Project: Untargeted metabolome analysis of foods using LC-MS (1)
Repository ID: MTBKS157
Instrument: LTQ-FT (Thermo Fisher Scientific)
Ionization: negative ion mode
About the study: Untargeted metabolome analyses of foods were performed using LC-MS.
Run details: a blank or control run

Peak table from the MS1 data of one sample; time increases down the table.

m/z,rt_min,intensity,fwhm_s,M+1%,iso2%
920.706,76.75,1.0e3,40,-,-
598.107,76.75,7.8e2,203,-,-
221.843,76.75,7.2e2,37,-,-
552.431,76.80,1.8e3,37,-,-
1381.034,76.80,1.7e3,37,-,-
494.124,76.80,1.5e3,28,-,-
424.945,76.80,1.3e3,21,-,-
794.477,76.80,8.9e2,18,-,-
456.150,76.80,8.4e2,22,-,-
460.351,76.85,9.3e2,15,-,-
552.437,76.90,1.6e3,18,-,-
551.145,76.90,1.1e3,56,-,-
460.365,76.90,1.0e3,66,-,-
339.236,76.95,2.0e3,49,-,-
359.263,77.01,1.5e3,81,-,-
407.266,77.01,1.3e3,208,-,-
453.271,77.01,1.2e3,174,-,-
553.143,77.01,8.0e2,103,-,-
789.153,77.01,7.9e2,28,-,-
313.239,77.06,1.5e3,155,-,-
613.827,77.11,1.6e3,28,-,-
424.962,77.11,1.1e3,38,-,-
789.193,77.17,1.8e3,35,-,-
552.440,77.17,1.5e3,32,-,-
424.956,77.17,1.4e3,50,-,-
394.604,77.17,1.1e3,38,-,-
502.218,77.17,9.9e2,60,-,-
409.244,77.17,7.9e2,193,-,-
460.371,77.17,7.6e2,25,-,-
394.600,77.22,1.4e3,44,-,-
341.234,77.22,1.4e3,29,27,-
439.220,77.27,1.1e3,44,-,-
380.977,77.27,9.6e2,180,-,-
502.206,77.27,8.4e2,22,-,-
239.129,77.33,1.1e3,22,-,-
299.259,77.43,1.2e3,93,-,-
318.219,77.43,1.0e3,69,-,-
421.263,77.48,1.8e3,105,-,-
789.231,77.48,1.3e3,32,-,-
789.212,77.53,1.9e3,12,-,-
552.450,77.53,1.6e3,16,-,-
424.967,77.53,1.4e3,12,-,-
502.229,77.53,9.8e2,25,-,-
339.236,77.59,2.5e3,78,-,-
359.262,77.59,1.7e3,62,-,-
1165.991,77.59,1.1e3,84,-,-
221.843,77.59,7.9e2,158,-,-
417.232,77.64,7.1e2,115,-,-
339.200,77.69,1.3e3,177,-,-
568.089,77.69,1.2e3,75,-,-
554.110,77.69,7.5e2,60,-,-
552.411,77.74,1.7e3,21,-,-
502.189,77.74,1.1e3,16,-,-
355.231,77.74,1.0e3,161,-,-
501.051,77.74,8.1e2,19,-,-
447.064,77.80,2.1e3,19,-,-
1365.980,77.80,1.6e3,55,-,-
373.045,77.80,1.5e3,19,-,-
271.228,77.80,1.3e3,96,-,-
502.206,77.80,8.8e2,40,-,-
591.936,77.80,8.6e2,22,-,-
514.102,77.80,8.0e2,83,-,-
613.790,77.85,2.6e3,28,-,-
460.351,77.85,1.2e3,31,-,-
589.939,77.85,1.1e3,22,-,-
424.938,77.90,1.4e3,21,-,-
407.266,77.90,1.3e3,40,-,-
831.421,77.90,7.5e2,68,-,-
613.797,77.95,2.4e3,27,-,-
215.165,77.95,2.3e3,56,-,-
552.418,77.95,1.7e3,31,-,-
394.586,77.95,1.3e3,24,-,-
502.198,77.95,8.7e2,31,-,-
484.127,78.00,1.7e3,314,-,-
613.777,78.00,9.6e2,21,-,-
551.146,78.05,1.2e3,24,-,-
514.164,78.05,1.1e3,21,-,-
297.047,78.05,1.1e3,15,-,-
553.142,78.05,1.1e3,15,-,-
486.125,78.05,1.1e3,127,-,-
371.066,78.05,1.0e3,18,-,-
690.561,78.05,1.0e3,28,-,-
613.835,78.05,1.0e3,21,-,-
255.197,78.05,8.3e2,65,-,-
566.118,78.05,7.5e2,80,-,-
454.153,78.10,1.3e3,49,-,-
424.945,78.10,1.3e3,52,-,-
394.594,78.10,1.3e3,28,-,-
491.133,78.10,1.0e3,9,-,-
390.240,78.10,9.5e2,152,-,-
518.094,78.10,9.0e2,52,-,-
451.073,78.15,7.4e2,468,-,-
271.192,78.20,9.3e2,68,-,-
393.268,78.20,8.8e2,102,-,-
385.206,78.20,7.7e2,27,-,-
299.259,78.25,1.2e3,62,-,-
371.226,78.36,2.4e3,18,-,-
486.125,78.36,1.2e3,106,-,-
299.205,78.36,1.1e3,121,-,-
229.181,78.36,9.1e2,124,-,-
358.250,78.36,8.2e2,22,-,-
241.181,78.36,7.2e2,80,-,-
789.193,78.41,2.2e3,31,-,-
394.601,78.41,1.6e3,40,-,-
424.956,78.41,1.6e3,15,-,-
787.448,78.41,1.3e3,49,-,-
502.219,78.41,1.1e3,37,-,-
460.369,78.41,1.1e3,46,-,-
456.150,78.41,1.1e3,37,-,-
564.120,78.41,1.0e3,52,-,-
798.429,78.41,8.2e2,15,-,-
368.296,78.41,7.8e2,40,-,-
1381.033,78.46,1.5e3,37,-,-
785.452,78.46,1.4e3,21,-,-
794.478,78.46,9.8e2,18,-,-
844.398,78.46,9.3e2,71,-,-
424.947,78.51,1.5e3,18,-,-
394.597,78.51,1.3e3,40,-,-
920.705,78.51,1.2e3,58,-,-
1104.838,78.51,1.1e3,67,-,-
359.262,78.56,1.4e3,15,-,-
375.257,78.61,1.6e3,448,-,-
424.952,78.61,1.4e3,24,-,-
460.364,78.61,9.5e2,40,-,-
502.212,78.61,9.4e2,52,-,-
552.435,78.66,1.6e3,40,-,-
371.226,78.71,2.2e3,31,-,-
299.205,78.71,2.0e3,16,-,-
556.107,78.71,1.1e3,43,-,-
313.239,78.76,2.2e3,115,-,-
430.974,78.76,9.9e2,142,-,-
373.242,78.82,1.6e3,52,-,-
613.836,78.87,2.5e3,28,-,-
789.209,78.87,1.9e3,41,-,-
552.453,78.87,1.7e3,44,-,-
407.266,78.87,1.7e3,68,-,-
424.966,78.87,1.4e3,19,-,-
331.249,78.87,1.1e3,108,-,-
502.232,78.87,1.1e3,13,-,-
920.740,78.87,1.0e3,37,-,-
444.077,78.87,9.7e2,62,-,-
219.846,78.87,9.0e2,77,-,-
299.205,78.92,2.1e3,16,-,-
1104.881,78.92,9.8e2,41,-,-
241.181,78.92,8.7e2,56,-,-
368.303,78.92,7.2e2,19,-,-
655.148,78.97,1.7e3,22,34,-
613.857,78.97,1.6e3,28,-,-
552.472,78.97,9.3e2,16,-,-
424.979,78.97,8.1e2,16,-,-
552.464,79.03,1.7e3,19,-,-
442.080,79.03,1.4e3,43,-,-
424.973,79.03,1.4e3,22,-,-
394.618,79.03,1.3e3,28,-,-
447.064,79.03,9.4e2,19,-,-
522.120,79.03,9.2e2,72,-,-
551.145,79.03,7.1e2,16,-,-
329.233,79.08,1.0e3,77,-,-
373.242,79.13,1.9e3,28,-,-
358.250,79.13,1.0e3,63,-,-
1381.035,79.18,1.4e3,25,-,-
570.086,79.18,1.3e3,81,-,-
331.249,79.18,1.3e3,34,-,-
347.244,79.18,8.2e2,72,-,-
518.090,79.23,1.3e3,38,-,-
500.122,79.23,8.4e2,19,-,-
315.254,79.29,7.2e2,41,-,-
424.967,79.34,1.4e3,34,-,-
460.378,79.34,1.2e3,28,-,-
255.197,79.39,1.5e3,50,-,-
299.259,79.44,1.5e3,50,-,-
552.457,79.44,1.4e3,22,-,-
394.614,79.44,1.2e3,44,-,-
460.385,79.44,1.0e3,56,-,-
551.144,79.44,7.1e2,19,-,-
613.824,79.49,2.2e3,53,-,-
429.245,79.49,1.8e3,103,-,-
311.169,79.49,1.7e3,136,-,-
325.184,79.49,1.3e3,16,-,-
405.268,79.49,1.3e3,202,-,-
393.268,79.49,7.7e2,105,-,-
359.263,79.55,2.0e3,44,-,-
552.440,79.55,1.4e3,25,-,-
229.181,79.55,1.0e3,66,-,-
502.219,79.55,9.5e2,50,-,-
285.033,79.60,2.6e3,19,-,-
613.848,79.60,2.1e3,9,-,-
920.758,79.60,8.4e2,28,-,-
287.030,79.60,7.6e2,19,-,-
551.146,79.65,1.2e3,28,-,-
394.595,79.65,1.1e3,50,-,-
435.242,79.71,1.1e3,326,32,-
295.228,79.71,7.9e2,261,-,-
1104.846,79.81,8.1e2,25,-,-
613.811,79.86,2.2e3,31,-,-
789.180,79.86,1.7e3,47,-,-
552.432,79.86,1.6e3,13,-,-
329.234,79.86,1.2e3,56,-,-
424.949,79.86,1.2e3,13,-,-
331.231,79.86,1.1e3,90,-,-
394.596,79.86,1.1e3,22,-,-
460.360,79.86,1.0e3,40,-,-
920.708,79.86,9.6e2,44,-,-
502.211,79.86,8.2e2,62,-,-
353.215,79.91,2.5e3,66,23,-
339.200,79.91,1.3e3,115,-,-
299.259,79.96,1.4e3,28,-,-
690.517,80.02,1.8e3,22,-,-
613.795,80.02,1.7e3,19,-,-
789.160,80.02,1.4e3,22,-,-
331.249,80.02,1.4e3,62,-,-
424.942,80.02,7.1e2,56,-,-
359.262,80.07,1.4e3,37,-,-
327.218,80.07,1.2e3,288,-,-
552.424,80.07,1.2e3,22,-,-
552.416,80.07,1.0e3,22,-,-
439.219,80.07,8.1e2,87,-,-
424.955,80.12,1.3e3,37,-,-
219.846,80.12,1.1e3,72,-,-
789.194,80.17,2.1e3,22,-,-
394.603,80.17,1.7e3,31,-,-
424.959,80.17,1.6e3,25,-,-
460.368,80.17,1.2e3,40,-,-
502.220,80.17,1.1e3,27,-,-
598.107,80.17,8.8e2,106,-,-
368.296,80.17,7.5e2,59,-,-
494.124,80.22,1.8e3,21,-,-
454.153,80.22,1.3e3,37,-,-
518.090,80.22,1.3e3,52,-,-
578.100,80.22,1.0e3,68,-,-
564.121,80.22,9.0e2,21,-,-
504.109,80.22,8.0e2,21,-,-
812.407,80.27,1.1e3,27,51,54
551.146,80.27,1.1e3,24,-,-
554.135,80.27,1.0e3,58,-,-
560.170,80.27,8.7e2,43,-,-
800.425,80.27,7.7e2,24,-,-
566.118,80.27,7.6e2,21,-,-
394.614,80.32,1.2e3,21,-,-
506.106,80.32,8.0e2,43,-,-
552.451,80.37,2.1e3,40,-,-
789.209,80.37,2.0e3,15,-,-
1381.083,80.37,1.7e3,15,-,-
424.961,80.37,1.4e3,15,-,-
794.477,80.37,1.3e3,30,45,-
570.199,80.37,1.2e3,27,-,-
804.506,80.37,1.1e3,27,-,-
844.460,80.37,1.1e3,31,-,-
798.429,80.37,1.0e3,37,-,-
1104.879,80.37,9.5e2,15,-,-
1112.580,80.37,8.2e2,52,-,-
424.970,80.42,1.0e3,43,-,-
243.197,80.42,7.2e2,62,-,-
358.250,80.47,1.3e3,55,-,-
552.466,80.53,2.0e3,43,-,-
325.184,80.53,1.5e3,65,-,-
1381.128,80.53,1.5e3,25,-,-
553.143,80.53,7.2e2,46,-,-
353.215,80.58,2.2e3,37,-,-
789.247,80.58,1.9e3,15,-,-
1348.939,80.58,1.0e3,74,-,-
359.262,80.63,1.3e3,37,-,-
394.619,80.63,1.1e3,31,-,-
424.987,80.63,8.3e2,37,-,-
613.875,80.68,2.4e3,15,-,-
331.249,80.68,1.2e3,19,-,-
299.223,80.73,1.1e3,22,-,-
335.205,80.73,7.1e2,140,-,-
518.094,80.78,8.9e2,81,-,-
347.244,80.78,7.4e2,47,-,-
613.821,80.84,1.6e3,16,-,-
552.441,80.84,1.2e3,13,-,-
394.604,80.84,1.1e3,9,-,-
345.228,80.84,1.0e3,283,-,-
460.369,80.84,8.1e2,28,-,-
343.268,80.89,1.3e3,193,-,-
394.613,80.89,8.9e2,12,-,-
789.228,80.99,1.9e3,22,-,-
424.975,80.99,1.4e3,19,-,-
331.231,80.99,1.3e3,44,-,-
394.622,80.99,1.3e3,9,-,-
358.250,80.99,1.1e3,28,-,-
502.241,80.99,9.8e2,19,-,-
368.309,80.99,7.3e2,55,-,-
690.559,81.09,2.5e3,41,-,-
613.831,81.09,2.4e3,19,-,-
789.207,81.09,1.9e3,35,-,-
552.449,81.09,1.8e3,19,-,-
331.249,81.09,1.5e3,31,-,-
394.609,81.09,1.4e3,41,-,-
424.964,81.09,1.2e3,54,-,-
1381.082,81.09,1.2e3,50,-,-
502.227,81.09,8.8e2,41,-,-
1112.584,81.09,7.5e2,19,-,-
613.817,81.15,2.0e3,16,-,-
789.189,81.15,1.8e3,22,-,-
690.530,81.15,1.1e3,9,-,-
313.239,81.20,2.4e3,134,-,-
424.959,81.20,1.4e3,16,-,-
460.376,81.20,1.0e3,41,-,-
1104.878,81.20,1.0e3,50,-,-
380.977,81.25,2.5e3,57,-,-
371.226,81.25,2.2e3,156,-,-
429.245,81.25,2.0e3,156,25,-
407.266,81.25,1.9e3,134,-,-
325.221,81.25,9.7e2,186,-,-
445.221,81.31,1.0e3,153,-,-
315.254,81.31,9.9e2,96,-,-
552.453,81.41,1.3e3,16,-,-
299.259,81.46,1.5e3,75,-,-
229.181,81.46,1.3e3,125,-,-
502.232,81.46,1.1e3,29,-,-
920.738,81.46,9.4e2,50,-,-
431.242,81.46,8.2e2,125,-,-
688.949,81.52,1.1e3,97,-,-
340.240,81.57,8.8e2,72,-,-
331.249,81.62,1.4e3,19,-,-
690.575,81.68,2.4e3,60,-,-
613.844,81.68,2.3e3,35,-,-
789.225,81.68,1.8e3,32,-,-
507.031,81.73,7.3e2,16,-,-
613.876,81.78,1.8e3,22,-,-
690.608,81.78,1.7e3,15,-,-
424.996,81.78,1.1e3,19,-,-
613.865,81.83,2.3e3,16,-,-
789.245,81.83,1.8e3,13,-,-
552.481,81.83,1.6e3,13,-,-
358.250,81.83,1.1e3,22,-,-
424.986,81.83,1.1e3,15,-,-
315.254,81.83,9.5e2,69,-,-
690.563,81.99,2.3e3,22,-,-
613.836,81.99,2.1e3,22,-,-
789.213,81.99,1.7e3,34,-,-
552.453,81.99,1.3e3,19,-,-
394.612,81.99,1.1e3,53,-,-
1104.883,81.99,9.1e2,31,-,-
920.743,81.99,8.8e2,25,-,-
443.224,82.09,2.5e3,171,21,-
359.262,82.09,1.4e3,100,-,-
424.964,82.14,1.1e3,34,-,-
394.610,82.14,1.1e3,28,-,-
457.203,82.14,8.9e2,174,-,-
397.255,82.14,8.5e2,305,-,-
460.379,82.14,7.9e2,53,-,-
345.228,82.25,8.4e2,59,-,-
690.565,82.30,1.8e3,25,-,-
613.870,82.35,1.3e3,16,-,-
476.979,82.35,9.9e2,31,-,-
413.231,82.35,7.6e2,87,-,-
613.852,82.41,2.5e3,40,-,-
552.469,82.41,1.8e3,53,-,-
502.248,82.41,1.0e3,90,-,-
920.767,82.41,9.7e2,53,-,-
392.977,82.46,1.5e3,34,-,-
339.200,82.51,1.4e3,237,-,-
394.618,82.51,1.1e3,22,-,-
243.197,82.51,1.1e3,113,-,-
552.460,82.51,1.1e3,40,-,-
424.981,82.51,1.0e3,47,-,-
1381.121,82.56,1.3e3,22,-,-
460.393,82.61,1.3e3,72,-,-
424.977,82.61,1.1e3,40,-,-
467.232,82.61,9.9e2,40,-,-
1104.914,82.61,9.9e2,41,-,-
394.626,82.71,1.2e3,43,-,-
570.086,82.71,1.1e3,74,-,-
552.076,82.71,7.9e2,28,-,-
354.219,82.77,8.7e2,37,-,-
789.245,82.82,1.9e3,50,-,-
424.986,82.82,1.3e3,15,-,-
394.632,82.87,1.4e3,43,-,-
920.784,82.87,1.1e3,28,-,-
690.605,82.92,2.4e3,19,-,-
789.259,82.92,1.8e3,31,-,-
552.483,82.92,1.6e3,19,-,-
475.214,82.92,1.4e3,168,-,-
460.407,82.92,1.0e3,9,-,-
605.446,82.92,8.4e2,25,-,-
358.250,82.97,1.2e3,30,-,-
425.214,82.97,7.8e2,40,-,-
255.197,83.02,1.6e3,193,-,-
329.234,83.02,1.5e3,95,-,-
445.221,83.02,9.9e2,16,-,-
273.207,83.02,7.2e2,49,-,-
552.442,83.08,1.6e3,15,-,-
424.958,83.08,1.2e3,18,-,-
394.605,83.08,1.1e3,18,-,-
518.089,83.13,1.8e3,55,-,-
520.085,83.13,1.6e3,30,-,-
552.462,83.13,1.6e3,9,-,-
520.342,83.13,8.5e2,171,-,-
578.100,83.18,1.5e3,27,-,-
580.097,83.18,1.2e3,24,-,-
560.169,83.18,1.2e3,30,-,-
620.182,83.18,8.6e2,24,-,-
830.418,83.22,2.2e3,24,45,61
812.407,83.22,2.1e3,18,49,60
380.977,83.22,1.7e3,102,-,-
798.428,83.22,1.4e3,21,47,66
315.254,83.22,9.6e2,58,-,-
